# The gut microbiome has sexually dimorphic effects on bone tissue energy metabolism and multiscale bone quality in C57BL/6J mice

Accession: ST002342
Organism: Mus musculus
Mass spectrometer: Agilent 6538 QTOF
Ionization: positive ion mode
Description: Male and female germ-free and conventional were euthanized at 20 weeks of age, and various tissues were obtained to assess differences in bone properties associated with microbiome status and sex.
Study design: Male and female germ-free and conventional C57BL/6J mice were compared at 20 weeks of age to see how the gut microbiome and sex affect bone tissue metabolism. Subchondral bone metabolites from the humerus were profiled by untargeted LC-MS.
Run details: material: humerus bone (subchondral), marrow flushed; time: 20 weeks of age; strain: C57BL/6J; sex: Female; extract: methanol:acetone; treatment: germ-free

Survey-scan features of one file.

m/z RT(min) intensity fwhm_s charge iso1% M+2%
246.857 12.56 1.1e3 12 - - -
245.095 12.56 1.1e3 15 - - -
319.219 12.56 7.9e2 12 - - -
124.152 12.58 2.1e3 52 - - -
124.160 12.58 9.4e2 16 - - -
120.078 12.63 1.4e3 16 - - -
226.152 12.63 1.1e3 26 - - -
305.154 12.65 1.8e3 30 - - -
220.927 12.65 1.4e3 7 - - -
297.164 12.65 1.3e3 37 - - -
239.234 12.67 1.0e3 26 - - -
158.074 12.67 8.7e2 12 - - -
193.991 12.67 8.1e2 10 - - -
114.955 12.70 2.4e3 14 - - -
267.113 12.70 9.3e2 11 - - -
353.263 12.72 2.0e3 79 - - -
168.933 12.74 1.5e3 30 - - -
158.972 12.74 1.4e3 52 - - -
181.981 12.74 1.3e3 8 - - -
132.099 12.74 1.2e3 7 - - -
134.940 12.74 1.1e3 10 - - -
240.839 12.74 8.4e2 12 - - -
122.946 12.77 1.2e3 34 - - -
120.964 12.81 2.9e3 64 - - -
139.100 12.81 1.5e3 15 - - -
126.089 12.81 9.5e2 14 - - -
124.163 12.81 7.2e2 8 - - -
217.097 12.86 2.8e3 22 - - -
143.991 12.86 2.2e3 15 - - -
166.128 12.86 1.5e3 15 - - -
114.088 12.86 1.0e3 11 - - -
137.106 12.88 3.2e3 45 - - -
256.902 12.88 1.0e3 10 - - -
425.210 12.88 9.1e2 12 - - -
245.127 12.88 9.0e2 10 - - -
197.910 12.90 1.5e3 45 - - -
175.118 12.90 9.7e2 10 - - -
114.955 12.92 2.0e3 42 - - -
157.886 12.92 1.2e3 20 - - -
161.977 12.95 1.3e3 12 - - -
160.176 12.95 1.0e3 5 - - -
115.960 12.97 2.9e3 12 - - -
162.123 12.97 1.7e3 10 - - -
204.884 12.97 1.5e3 74 - - -
147.028 12.97 1.0e3 8 - - -
102.088 12.97 1.0e3 16 - - -
102.127 12.99 1.3e3 38 - - -
110.974 12.99 9.5e2 12 - - -
305.148 13.02 1.6e3 16 - - -
134.891 13.02 9.2e2 11 - - -
301.134 13.04 1.6e3 117 - - -
132.099 13.04 1.1e3 10 - - -
137.102 13.06 2.7e3 11 - - -
166.128 13.06 2.0e3 46 - - -
128.948 13.06 1.1e3 11 - - -
124.148 13.08 1.6e3 11 - - -
116.102 13.08 1.2e3 15 - - -
245.095 13.08 1.2e3 18 - - -
226.901 13.11 1.1e3 22 - - -
102.937 13.11 1.0e3 15 - - -
256.902 13.11 1.0e3 12 - - -
136.996 13.13 1.3e3 23 - - -
425.210 13.13 1.0e3 37 - - -
297.164 13.17 1.3e3 27 - - -
139.002 13.17 1.1e3 8 - - -
267.113 13.17 9.8e2 26 - - -
231.900 13.20 2.2e3 19 - - -
139.104 13.20 1.2e3 10 - - -
113.939 13.22 1.2e3 11 - - -
250.174 13.22 1.1e3 12 - - -
160.176 13.22 1.1e3 10 - - -
102.007 13.22 7.4e2 15 - - -
134.940 13.24 1.1e3 25 - - -
1259.931 13.27 1.5e3 309 - - -
140.915 13.27 8.7e2 10 - - -
161.101 13.29 1.0e3 22 - - -
217.097 13.31 3.6e3 33 - - -
137.958 13.31 2.4e3 25 - - -
105.940 13.31 1.7e3 25 - - -
295.188 13.31 1.3e3 45 - - -
220.927 13.33 1.4e3 18 - - -
157.891 13.33 7.5e2 11 - - -
141.953 13.36 2.3e3 65 - - -
120.078 13.36 1.2e3 12 - - -
99.998 13.36 1.2e3 14 - - -
102.053 13.36 1.0e3 30 - - -
111.940 13.38 1.9e3 42 - - -
212.140 13.38 1.6e3 26 - - -
243.936 13.38 1.4e3 45 - - -
218.915 13.38 1.0e3 15 - - -
123.154 13.38 8.8e2 56 - - -
161.977 13.40 1.3e3 22 - - -
241.877 13.40 9.9e2 8 - - -
116.973 13.40 9.2e2 12 - - -
289.119 13.42 9.9e2 11 - - -
120.968 13.45 2.4e3 27 - - -
109.099 13.47 1.1e3 18 - - -
126.965 13.49 1.9e3 15 - - -
305.154 13.49 1.8e3 27 - - -
291.187 13.49 1.1e3 11 - - -
